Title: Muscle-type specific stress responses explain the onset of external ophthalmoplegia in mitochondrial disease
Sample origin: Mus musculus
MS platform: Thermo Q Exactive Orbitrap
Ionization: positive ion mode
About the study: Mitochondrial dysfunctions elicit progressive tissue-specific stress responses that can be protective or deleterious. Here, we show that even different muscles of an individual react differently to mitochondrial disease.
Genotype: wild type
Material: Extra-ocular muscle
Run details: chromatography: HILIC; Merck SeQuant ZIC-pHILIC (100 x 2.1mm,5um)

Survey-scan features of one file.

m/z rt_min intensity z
141.066 5.95 1.1e6 1
146.118 5.95 6.3e5 -
70.065 5.95 1.1e5 -
86.071 5.97 5.4e5 -
228.122 5.97 4.6e5 -
413.258 5.97 2.4e5 -
139.018 5.97 1.9e5 -
115.063 5.99 1.8e6 1
144.982 5.99 1.1e6 -
325.154 6.00 7.0e5 -
136.048 6.00 4.1e5 -
152.022 6.00 2.3e5 -
114.079 6.00 1.8e5 -
217.014 6.00 1.5e5 -
307.143 6.00 1.1e5 -
332.185 6.00 1.1e5 -
249.107 6.00 1.1e5 -
155.093 6.00 9.7e4 -
114.063 6.02 1.2e6 -
114.034 6.02 3.0e5 -
114.091 6.02 1.8e5 -
342.239 6.02 1.6e5 -
114.074 6.02 1.6e5 -
207.133 6.02 1.5e5 -
218.149 6.02 1.4e5 -
114.070 6.04 1.1e6 1
75.100 6.04 2.9e5 -
156.102 6.04 9.1e4 -
115.063 6.06 1.4e6 -
114.073 6.06 2.9e5 -
114.035 6.06 2.7e5 -
181.053 6.06 2.1e5 -
59.073 6.06 1.3e5 -
159.065 6.06 1.2e5 -
85.028 6.06 8.8e4 -
144.175 6.08 3.2e5 -
114.055 6.08 2.7e5 -
366.152 6.08 1.4e5 -
265.139 6.08 1.3e5 -
143.082 6.08 1.2e5 -
279.131 6.08 1.2e5 -
326.157 6.08 9.9e4 -
137.081 6.10 1.6e6 -
141.066 6.10 1.3e6 -
255.144 6.10 1.1e6 -
144.982 6.10 9.3e5 -
352.198 6.10 2.4e5 -
368.202 6.10 2.3e5 -
242.113 6.12 1.5e6 1
210.134 6.12 6.3e5 -
71.049 6.12 1.5e5 -
277.126 6.12 1.3e5 -
310.132 6.12 1.0e5 -
117.091 6.12 9.2e4 -
201.052 6.14 2.8e5 -
174.076 6.14 1.1e5 -
114.062 6.16 6.0e5 -
252.125 6.16 2.6e5 -
168.095 6.16 2.0e5 -
220.143 6.16 2.0e5 -
218.128 6.16 1.9e5 -
372.186 6.16 1.3e5 -
118.082 6.16 1.2e5 -
412.163 6.16 1.0e5 -
251.128 6.16 1.0e5 -
74.071 6.16 8.9e4 -
218.211 6.18 3.3e5 -
256.147 6.18 1.7e5 -
168.065 6.18 1.4e5 -
219.097 6.18 1.3e5 -
393.202 6.18 9.8e4 -
186.093 6.18 9.0e4 -
187.096 6.18 8.6e4 -
120.073 6.20 1.1e5 -
237.087 6.20 1.1e5 -
229.145 6.22 4.5e5 -
131.070 6.22 1.4e5 -
212.149 6.22 1.3e5 -
239.128 6.22 1.0e5 -
250.140 6.22 8.6e4 -
476.229 6.22 8.5e4 -
194.085 6.24 1.1e6 -
394.199 6.24 3.9e5 1
149.081 6.24 1.6e5 -
192.105 6.24 1.1e5 -
75.044 6.24 1.0e5 -
184.118 6.26 9.1e5 1
130.086 6.26 6.1e5 1
280.144 6.26 3.6e5 -
420.222 6.26 1.7e5 -
165.091 6.26 1.0e5 -
303.071 6.26 1.0e5 -
245.119 6.26 1.0e5 -
166.079 6.28 9.6e5 -
332.170 6.28 8.5e5 1
104.107 6.28 2.9e5 -
166.077 6.28 2.6e5 -
377.173 6.28 2.0e5 -
118.082 6.28 1.2e5 -
219.137 6.28 9.9e4 -
166.096 6.30 4.2e5 -
331.165 6.30 2.5e5 -
164.038 6.30 1.9e5 -
137.075 6.30 1.6e5 -
59.073 6.30 1.3e5 -
232.129 6.30 1.1e5 -
186.185 6.30 1.0e5 -
118.065 6.32 5.0e5 -
318.191 6.32 3.8e5 -
144.081 6.32 3.3e5 -
91.054 6.32 2.0e5 -
191.111 6.32 1.7e5 -
146.027 6.32 1.6e5 -
113.035 6.32 1.4e5 -
239.102 6.32 1.4e5 -
209.117 6.32 1.0e5 -
57.288 6.32 1.0e5 -
451.245 6.32 9.3e4 -
203.103 6.32 8.7e4 -
82.053 6.34 1.0e6 1
131.049 6.34 6.9e5 1
230.152 6.34 5.5e5 -
131.045 6.34 4.8e5 -
207.113 6.34 4.8e5 -
190.086 6.34 4.6e5 1
86.060 6.34 4.1e5 -
404.218 6.34 2.8e5 -
88.039 6.34 2.7e5 -
282.143 6.34 2.5e5 -
93.070 6.34 1.9e5 -
229.139 6.34 1.8e5 -
107.049 6.34 1.7e5 -
77.038 6.34 1.6e5 -
410.155 6.34 1.5e5 -
114.062 6.34 1.5e5 -
229.247 6.34 9.7e4 -
126.022 6.34 9.7e4 -
165.859 6.34 9.6e4 -
72.053 6.34 9.2e4 -
229.166 6.35 5.2e5 -
189.073 6.35 5.0e5 -
250.051 6.35 3.7e5 -
328.150 6.35 3.7e5 -
227.139 6.35 3.5e5 -
523.225 6.35 2.9e5 -
137.086 6.35 2.0e5 -
70.065 6.35 1.8e5 -
139.098 6.35 1.7e5 -
205.047 6.35 1.7e5 -
410.217 6.35 1.3e5 -
166.080 6.37 9.5e5 -
149.060 6.37 6.9e5 -
167.083 6.37 5.6e5 -
302.160 6.37 5.0e5 1
172.116 6.37 3.2e5 -
112.076 6.37 2.5e5 -
222.054 6.37 2.4e5 -
155.111 6.37 2.2e5 -
120.076 6.37 1.5e5 -
295.124 6.37 1.4e5 -
64.016 6.37 1.1e5 -
80.049 6.37 1.1e5 -
445.223 6.39 9.3e5 -
166.079 6.39 9.3e5 -
116.071 6.39 2.4e5 -
226.082 6.39 2.0e5 -
172.206 6.39 2.0e5 -
137.085 6.39 1.9e5 -
166.100 6.39 1.6e5 -
402.192 6.39 1.5e5 -
330.123 6.39 1.4e5 -
311.101 6.39 1.4e5 -
206.102 6.39 1.4e5 -
133.061 6.39 1.4e5 -
229.064 6.39 1.1e5 -
306.264 6.39 9.2e4 -
320.100 6.39 8.9e4 -
160.097 6.41 1.1e6 1
166.107 6.41 2.0e5 -
166.031 6.41 1.9e5 -
91.054 6.41 1.7e5 -
166.064 6.41 1.3e5 -
195.088 6.41 1.1e5 -
201.112 6.41 1.0e5 -
71.049 6.43 1.7e6 -
83.049 6.43 1.1e6 -
89.060 6.43 3.8e5 -
297.170 6.43 2.6e5 -
166.144 6.43 2.0e5 -
541.147 6.43 1.3e5 -
236.141 6.43 1.1e5 -
310.176 6.43 1.0e5 -
159.063 6.45 5.5e5 -
194.118 6.45 3.5e5 -
215.139 6.45 2.8e5 -
225.131 6.45 2.4e5 -
245.077 6.45 1.8e5 -
237.114 6.45 1.8e5 -
275.171 6.45 1.7e5 -
383.206 6.45 1.4e5 -
214.099 6.45 9.2e4 -
360.194 6.45 8.6e4 -
101.060 6.47 1.8e6 -
281.140 6.47 1.6e6 -
319.096 6.47 4.2e5 -
139.098 6.47 2.8e5 -
262.116 6.47 1.7e5 -
176.139 6.47 1.4e5 -
363.089 6.47 1.1e5 -
257.149 6.47 1.0e5 -
148.133 6.47 1.0e5 -
137.076 6.49 1.9e5 -
253.144 6.49 1.2e5 -
71.049 6.51 1.6e6 -
384.203 6.51 3.9e5 1
221.092 6.51 1.4e5 -
203.081 6.51 1.2e5 -
269.124 6.53 1.9e5 -
101.060 6.55 1.5e6 -
362.086 6.55 7.0e5 -
138.043 6.55 3.4e5 -
263.130 6.55 2.9e5 -
318.100 6.55 1.0e5 -
159.076 6.57 4.0e5 -
277.184 6.57 1.4e5 -
298.114 6.57 8.7e4 -
161.092 6.59 5.0e5 -
303.121 6.59 3.7e5 -
246.134 6.59 2.3e5 -
193.134 6.59 1.9e5 -
118.050 6.59 1.4e5 -
439.160 6.59 9.1e4 -
298.167 6.61 9.0e5 -
466.098 6.61 1.4e5 -
200.128 6.61 1.2e5 -
76.039 6.61 1.1e5 -
118.082 6.61 1.0e5 -
417.178 6.61 8.8e4 -
254.140 6.63 3.0e5 -
312.101 6.63 1.2e5 -
404.142 6.63 1.1e5 -
276.180 6.65 8.1e5 -
188.164 6.65 2.6e5 -
73.065 6.65 1.8e5 -
158.097 6.65 1.1e5 -
98.060 6.65 1.1e5 -
297.131 6.65 9.7e4 -
190.107 6.67 1.5e6 -
250.105 6.67 5.7e5 1
212.118 6.67 2.9e5 -
165.076 6.67 2.1e5 -
299.170 6.67 1.2e5 -
60.058 6.67 9.8e4 -
222.170 6.67 9.0e4 -
137.050 6.69 1.9e6 1
187.108 6.69 8.3e5 -
137.038 6.69 6.6e5 -
137.056 6.69 5.0e5 -
137.036 6.69 4.5e5 -
280.138 6.69 4.1e5 -
137.002 6.69 3.9e5 -
242.158 6.69 3.4e5 -
248.237 6.69 2.9e5 1
151.097 6.69 2.8e5 -
222.112 6.69 2.0e5 -
132.077 6.69 1.9e5 -
157.097 6.69 1.7e5 -
196.170 6.69 1.6e5 -
55.029 6.69 1.2e5 -
200.054 6.69 1.2e5 -
82.053 6.71 1.1e6 -
178.072 6.71 4.6e5 -
182.104 6.71 3.5e5 -
217.118 6.71 2.6e5 -
307.151 6.71 2.1e5 -
423.182 6.71 1.4e5 -
279.159 6.71 1.2e5 -
234.206 6.71 1.1e5 -
99.055 6.71 8.8e4 -
240.109 6.73 1.8e6 1
154.072 6.73 2.6e5 -
138.030 6.73 2.1e5 -
408.209 6.73 1.2e5 -
89.107 6.73 9.3e4 -
203.220 6.74 8.9e5 -
295.066 6.74 8.4e5 1
197.113 6.74 5.7e5 -
119.035 6.74 4.4e5 -
160.031 6.74 1.5e5 -
55.029 6.74 1.5e5 -
67.029 6.74 1.2e5 -
137.041 6.76 1.7e6 -
137.003 6.76 3.8e5 -
137.029 6.76 2.6e5 -
160.062 6.76 2.6e5 -
274.081 6.76 1.2e5 -
171.076 6.76 1.2e5 -
224.114 6.76 1.1e5 -
180.102 6.76 1.1e5 -
98.096 6.76 9.5e4 -
130.050 6.78 1.5e6 -
102.066 6.78 1.4e6 -
198.087 6.78 5.3e5 -
197.078 6.78 3.0e5 -
137.064 6.78 2.6e5 -
139.046 6.78 1.6e5 -
246.206 6.78 9.3e4 -
88.076 6.80 1.1e6 1
137.053 6.80 1.0e6 -
311.040 6.80 3.2e5 -
99.092 6.80 1.1e5 -
190.082 6.82 2.2e5 -
154.063 6.84 1.2e5 -
117.102 6.84 1.1e5 -
186.185 6.86 1.5e5 -
131.053 6.86 8.6e4 -
327.141 6.88 1.6e5 -
195.099 6.88 1.2e5 -
59.073 6.88 1.2e5 -
122.069 6.94 2.2e5 -
335.006 6.94 9.6e4 -
62.043 6.96 1.6e6 -
219.097 6.96 2.0e5 -
256.175 6.96 9.8e4 -
200.045 6.98 1.1e5 -
74.071 6.98 8.6e4 -
58.065 7.00 3.9e5 -
62.037 7.02 1.1e6 -
381.071 7.02 1.6e5 -
191.103 7.04 3.9e5 -
176.139 7.04 3.9e5 -
197.059 7.04 1.6e5 -
254.123 7.04 9.6e4 -
61.028 7.06 3.0e5 -
144.096 7.06 1.6e5 -
61.091 7.06 1.1e5 -
371.315 7.06 1.0e5 -
86.096 7.08 1.6e6 -
63.044 7.08 3.3e5 -
61.043 7.08 2.7e5 -
166.053 7.08 1.6e5 -
62.046 7.08 1.4e5 -
144.108 7.10 1.3e5 -
61.046 7.10 1.2e5 -
275.052 7.10 1.0e5 -
83.056 7.10 9.1e4 -
61.041 7.11 9.8e5 -
237.097 7.11 4.3e5 -
364.136 7.11 3.6e5 1
61.053 7.11 3.0e5 -
261.127 7.11 1.8e5 -
455.188 7.11 1.3e5 -
259.079 7.11 1.3e5 -
229.166 7.11 1.3e5 -
276.101 7.13 1.4e6 1
359.103 7.13 1.0e6 1
58.065 7.13 7.3e5 -
228.098 7.13 6.6e5 -
200.085 7.13 1.8e5 -
204.146 7.13 1.0e5 -
85.028 7.15 5.6e5 -
112.050 7.15 5.4e5 -
146.106 7.15 9.9e4 -
381.085 7.15 9.6e4 -
397.059 7.15 8.8e4 -
328.223 7.17 3.9e5 1
219.086 7.17 3.2e5 -
204.142 7.17 1.7e5 -
232.111 7.17 1.0e5 -
204.101 7.19 1.3e5 -
119.083 7.19 1.0e5 -
145.061 7.21 1.2e6 -
263.168 7.21 8.7e5 -
58.065 7.21 8.1e5 -
116.107 7.21 6.3e5 1
59.073 7.21 4.1e5 -
132.096 7.21 1.9e5 -
159.113 7.21 1.8e5 -
231.160 7.21 1.3e5 -
129.102 7.21 1.2e5 -
244.111 7.21 1.2e5 -
368.191 7.23 5.4e5 -
60.058 7.23 2.2e5 -
210.170 7.23 1.1e5 -
147.088 7.23 9.2e4 -
688.154 7.23 9.1e4 -
132.107 7.25 4.5e5 -
84.064 7.25 2.4e5 -
59.062 7.25 1.6e5 -
412.234 7.25 1.4e5 -
328.160 7.25 1.3e5 -
132.142 7.25 1.3e5 -
154.107 7.25 1.2e5 -
185.117 7.25 1.0e5 -
141.066 7.27 4.5e5 -
132.106 7.27 3.5e5 -
90.091 7.27 2.0e5 -
118.082 7.27 1.9e5 -
310.176 7.27 1.4e5 -
264.124 7.27 1.3e5 -
